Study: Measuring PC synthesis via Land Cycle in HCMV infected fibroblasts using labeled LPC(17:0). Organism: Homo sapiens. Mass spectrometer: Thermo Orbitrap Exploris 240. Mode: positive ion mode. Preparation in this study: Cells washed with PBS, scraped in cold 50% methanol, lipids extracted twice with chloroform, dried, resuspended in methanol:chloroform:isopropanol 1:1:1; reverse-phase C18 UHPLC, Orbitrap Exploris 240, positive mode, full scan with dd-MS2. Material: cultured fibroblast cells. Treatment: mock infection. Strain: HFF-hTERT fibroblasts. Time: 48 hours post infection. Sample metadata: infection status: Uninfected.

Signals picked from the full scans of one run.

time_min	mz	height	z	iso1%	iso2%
11.57	851.7086	1.9e5	1	63	19
11.57	916.8316	1.3e5	1	48	-
11.57	631.5422	7.3e4	-	-	-
11.57	882.7534	5.4e4	-	-	-
11.57	850.7844	4.6e4	-	-	-
11.58	920.7685	1.9e5	1	72	22
11.58	1004.8628	9.1e4	1	100	-
11.58	858.7529	5.1e4	1	72	-
11.59	638.5867	2.6e5	1	49	-
11.59	680.6336	8.3e4	-	-	-
11.59	889.8038	5.4e4	-	-	-
11.59	1055.8818	5.4e4	-	-	-
11.59	925.7236	4.8e4	-	-	-
11.61	669.5578	3.3e5	1	52	16
11.61	664.6025	3.0e5	1	64	17
11.61	748.6957	2.9e5	1	56	-
11.61	970.7848	1.6e5	1	74	-
11.61	708.6647	1.3e5	1	47	-
11.61	659.5159	1.2e5	1	56	-
11.61	371.3582	7.4e4	-	-	-
11.61	685.5313	6.3e4	-	-	-
11.61	706.6490	6.1e4	-	-	-
11.62	429.0885	4.8e4	-	-	-
11.62	678.3632	4.7e4	-	-	-
11.62	901.8032	4.6e4	-	-	-
11.63	894.8476	1.3e5	1	61	-
11.63	839.7084	8.5e4	-	-	-
11.63	521.3665	6.6e4	-	-	-
11.65	497.3815	8.0e4	-	-	-
11.66	834.7534	3.4e5	1	59	17
11.66	371.3156	5.4e4	-	-	-
11.68	801.6933	4.8e5	1	42	-
11.68	914.8155	4.8e5	1	53	-
11.68	893.6980	4.3e5	1	54	14
11.68	928.8312	1.9e5	1	53	-
11.68	1249.3494	9.1e4	2	99	-
11.68	945.7117	5.6e4	-	-	-
11.68	909.7724	5.5e4	-	-	-
11.68	447.1561	5.0e4	-	-	-
11.69	942.8474	6.9e5	1	61	-
